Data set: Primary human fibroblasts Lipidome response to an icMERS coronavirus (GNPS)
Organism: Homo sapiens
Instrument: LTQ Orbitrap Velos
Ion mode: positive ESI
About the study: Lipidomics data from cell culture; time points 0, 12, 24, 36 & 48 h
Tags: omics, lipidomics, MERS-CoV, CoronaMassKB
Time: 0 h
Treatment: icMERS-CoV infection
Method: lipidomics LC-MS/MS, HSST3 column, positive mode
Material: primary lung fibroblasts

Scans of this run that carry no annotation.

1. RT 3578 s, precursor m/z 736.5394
{"peaks": {"184.0725": 100.00, "295.3174": 25.07, "294.3141": 24.21, "185.0760": 24.11, "551.3284": 14.62, "186.0768": 11.36, "607.3907": 11.29, "495.2607": 8.08, "296.3209": 4.41, "663.4487": 3.69, "736.5501": 3.47}}

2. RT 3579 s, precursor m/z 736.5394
{"peaks": {"663.5696": 100.00, "184.0525": 21.62, "294.3604": 11.68, "295.3177": 10.17, "607.5449": 7.53, "185.0858": 4.93, "718.7274": 4.73, "719.7006": 3.26, "701.7209": 2.67, "664.6433": 2.64}}

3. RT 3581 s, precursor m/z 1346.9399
{"peaks": {"981.9207": 100.00, "819.8511": 64.45, "638.7540": 64.16, "762.6771": 50.78, "1143.9802": 49.51, "1314.9576": 32.84, "393.0858": 30.32, "864.0780": 29.13, "1228.8104": 29.08, "639.7230": 24.89, "1015.7878": 23.88, "800.7419": 23.62, "1303.3303": 23.36, "1143.0870": 20.06}}

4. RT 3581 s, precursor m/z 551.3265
{"peaks": {"440.2057": 100.00, "496.2676": 75.88, "439.2022": 51.03, "384.1432": 50.98, "383.1397": 36.94, "495.2651": 23.00, "327.0771": 13.71, "328.0804": 11.63}}

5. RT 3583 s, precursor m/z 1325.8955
{"peaks": {"664.6343": 100.00, "663.5042": 69.82, "665.5980": 54.25, "608.4702": 35.84, "551.4616": 27.22, "496.4470": 27.08, "607.4813": 22.67, "495.4037": 17.94, "609.5412": 14.28, "552.4767": 12.36, "553.5496": 9.94, "383.2756": 4.75, "762.7920": 4.68, "497.4955": 4.34}}

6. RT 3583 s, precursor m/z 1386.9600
{"peaks": {"1022.0089": 100.00, "1183.7229": 90.97, "821.9465": 80.85, "1022.8223": 64.57, "1021.2014": 48.77, "1326.9810": 34.85, "1184.8987": 28.56, "1182.8578": 27.40, "725.3672": 27.18, "1168.3125": 27.14, "1142.8942": 20.99, "1144.0520": 20.23, "875.9583": 19.07, "1336.0879": 17.97}}

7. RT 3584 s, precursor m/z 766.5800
{"peaks": {"378.2554": 100.00, "389.2930": 44.14, "625.5880": 40.65, "707.5475": 27.56, "748.7274": 23.43, "184.0126": 13.66, "585.6885": 10.27, "749.6344": 5.95, "390.2722": 5.87, "723.5898": 5.46, "264.3296": 4.44, "265.2825": 4.03, "611.6270": 4.02, "379.2125": 3.83}}

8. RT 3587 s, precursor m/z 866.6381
{"peaks": {"681.7594": 100.00, "184.0167": 68.65, "611.6055": 35.50, "848.9001": 33.18, "204.1730": 31.98, "185.1217": 29.66, "506.4986": 23.58, "806.7968": 21.61, "849.7078": 15.76, "781.7747": 13.00, "807.5568": 11.55, "262.1614": 11.24, "834.7579": 8.39, "831.8226": 6.16}}

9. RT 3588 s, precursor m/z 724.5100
{"peaks": {"681.6758": 100.00, "665.5985": 92.09, "364.4055": 35.96, "664.7694": 23.49, "361.3738": 17.07, "706.8026": 15.64, "600.7437": 12.81, "663.6882": 10.77, "386.3610": 8.78, "666.7704": 7.76, "668.6815": 5.97, "599.8231": 5.39, "431.3116": 5.25, "561.6238": 4.46}}

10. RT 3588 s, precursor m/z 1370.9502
{"peaks": {"1225.4927": 100.00, "787.7147": 79.98, "1098.8052": 66.30, "1353.4209": 62.38, "1265.4303": 43.07, "1272.7020": 40.94, "813.0282": 33.30, "670.3962": 27.70, "714.6580": 27.59, "1281.9867": 25.14, "820.4573": 23.61, "1339.0148": 23.46, "790.2620": 20.21, "1084.0515": 18.27}}

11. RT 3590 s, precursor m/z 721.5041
{"peaks": {"184.0799": 100.00, "580.7386": 76.07, "579.6796": 15.89, "663.6350": 8.05, "185.1002": 5.34, "703.7286": 3.26, "683.8840": 2.90, "605.8074": 2.49, "362.8837": 2.30, "595.8618": 2.04}}

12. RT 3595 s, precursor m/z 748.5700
{"peaks": {"607.6483": 100.00, "184.0464": 32.91, "606.6849": 11.66, "605.6541": 9.10, "185.0011": 5.91, "608.4313": 2.58, "364.2895": 2.24}}

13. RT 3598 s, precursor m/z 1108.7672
{"peaks": {"1090.8816": 100.00, "325.3715": 67.09, "498.4763": 37.82, "521.5255": 35.99, "532.4728": 35.79, "482.4862": 30.52, "957.0759": 29.83, "497.5037": 29.79, "504.2670": 25.66, "311.3620": 23.45, "618.3660": 22.47, "501.5266": 20.97, "506.5332": 18.43, "759.3563": 17.03}}

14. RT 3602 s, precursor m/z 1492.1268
{"peaks": {"605.5479": 100.00, "606.5516": 93.70, "184.0724": 48.61, "1159.5104": 7.35, "265.2531": 5.96, "607.3666": 4.65, "651.3657": 4.09, "665.9956": 3.97, "1326.6281": 3.92, "792.0380": 3.86, "184.1365": 3.81, "177.0520": 3.78, "263.9348": 3.64, "671.8714": 3.63}}

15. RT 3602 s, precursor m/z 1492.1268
{"peaks": {"605.6412": 100.00, "606.6406": 94.53, "746.6711": 59.96, "747.7100": 55.13, "745.7554": 3.76, "607.5020": 2.49}}

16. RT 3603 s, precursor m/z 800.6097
{"peaks": {"184.0408": 100.00, "757.6371": 75.93, "741.5752": 30.27, "659.6995": 17.77, "677.6843": 5.51, "414.3260": 5.09, "782.8871": 4.52, "184.8109": 3.54, "657.7369": 3.00, "507.4360": 2.99, "758.5760": 2.42, "489.3551": 2.42}}

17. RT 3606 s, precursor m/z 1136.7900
{"peaks": {"311.2994": 100.00, "1119.0710": 65.62, "502.4202": 55.37, "532.3915": 26.39, "1102.2994": 21.61, "1006.9388": 20.54, "649.9644": 16.70, "932.0895": 15.36, "255.2498": 14.99, "900.7742": 13.85, "865.6063": 13.49, "919.0587": 13.04, "339.2741": 11.88, "787.2328": 10.88}}

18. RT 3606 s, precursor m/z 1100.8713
{"peaks": {"438.4590": 100.00, "663.5199": 40.87, "366.3912": 32.89, "380.4210": 23.60, "607.4857": 10.93, "551.4072": 2.65}}

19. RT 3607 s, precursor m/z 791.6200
{"peaks": {"184.0728": 100.00, "185.0762": 32.69, "186.0769": 22.96, "124.9995": 6.32, "187.0804": 2.94, "264.2679": 2.37}}

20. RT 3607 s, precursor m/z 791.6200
{"peaks": {"184.0454": 100.00, "185.0083": 38.65, "186.0323": 29.03, "611.8004": 23.30, "606.6591": 8.07, "610.8051": 7.56, "629.6869": 6.63, "264.2742": 6.27, "187.0827": 4.33, "262.3250": 3.80, "265.2446": 3.60, "773.8184": 3.52, "748.6432": 3.32, "613.7018": 3.14}}

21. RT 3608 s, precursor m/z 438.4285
{"peaks": {"380.4688": 100.00, "383.1923": 38.01, "406.4757": 5.41, "381.3738": 4.68}}

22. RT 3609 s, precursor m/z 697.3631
{"peaks": {"323.3155": 100.00, "680.3230": 88.57, "339.9919": 27.20, "305.2910": 18.35, "678.9399": 6.67, "566.7700": 3.79}}

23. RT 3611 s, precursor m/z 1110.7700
{"peaks": {"498.5355": 100.00, "1093.1528": 55.56, "311.3680": 36.20, "747.6611": 35.27, "502.3557": 34.29, "1079.0221": 32.96, "497.3683": 29.53, "506.3991": 26.95, "1075.8225": 26.59, "822.9917": 25.08, "1053.1846": 23.85, "838.5530": 23.35, "997.9318": 22.95, "1029.7965": 22.06}}

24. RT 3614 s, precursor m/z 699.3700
{"peaks": {"682.4842": 100.00, "323.3619": 81.98, "681.8492": 50.59, "324.4018": 43.33, "342.1241": 15.95, "680.6479": 10.10, "340.1515": 9.89, "341.1248": 8.72, "568.8026": 6.99, "567.9795": 2.87, "641.7787": 2.84, "679.5466": 2.58, "683.3498": 2.11, "667.6480": 2.08}}

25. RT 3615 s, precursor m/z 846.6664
{"peaks": {"661.7048": 100.00, "705.6890": 90.58, "787.5310": 38.18, "184.1625": 36.55, "788.7487": 29.93, "828.6820": 28.32, "829.6438": 15.11, "591.7401": 12.85, "590.7454": 7.97, "663.5876": 6.86, "662.4152": 5.73, "684.8544": 5.70, "687.8004": 4.39, "814.7234": 4.05}}

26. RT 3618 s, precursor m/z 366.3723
{"peaks": {"349.3981": 100.00, "331.3830": 22.79, "111.0667": 8.90, "135.1287": 7.79, "97.0611": 7.75, "121.1159": 7.10, "149.1725": 5.99, "81.0975": 3.82, "123.1324": 3.41, "107.1437": 2.50, "137.1226": 2.35, "350.3836": 2.23}}

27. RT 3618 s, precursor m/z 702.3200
{"peaks": {"339.2885": 100.00, "702.3239": 17.65, "364.2599": 14.49, "313.2727": 11.06, "311.2569": 8.86, "266.2830": 6.18, "95.0853": 3.41, "97.1011": 2.99, "121.1008": 2.73, "265.2514": 2.68, "109.1010": 2.66, "184.0727": 2.60, "135.1164": 2.37}}

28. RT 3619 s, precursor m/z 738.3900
{"peaks": {"663.6462": 100.00, "695.6664": 57.86, "378.2897": 44.85, "720.8082": 28.03, "558.7312": 17.35, "361.3209": 14.60, "665.5536": 14.60, "597.6666": 12.35, "664.7258": 11.99, "311.3523": 11.56, "721.7758": 9.70, "614.7503": 9.55, "720.0522": 8.91, "607.5463": 7.95}}

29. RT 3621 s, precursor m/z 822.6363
{"peaks": {"681.7256": 100.00, "184.0658": 97.66, "763.6765": 14.99, "642.8740": 6.83, "639.6885": 3.46, "264.2921": 2.74, "762.9061": 2.68, "804.8114": 2.28, "682.5287": 2.06}}

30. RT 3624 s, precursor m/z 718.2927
{"peaks": {"378.3765": 100.00, "379.3671": 97.71, "577.6567": 80.27, "184.0857": 46.92, "699.7341": 40.06, "340.3547": 24.61, "339.3658": 18.10, "393.3647": 17.41, "700.7268": 17.40, "380.3830": 13.71, "392.3918": 12.85, "576.6955": 4.56, "478.4911": 3.69, "365.4087": 3.61}}
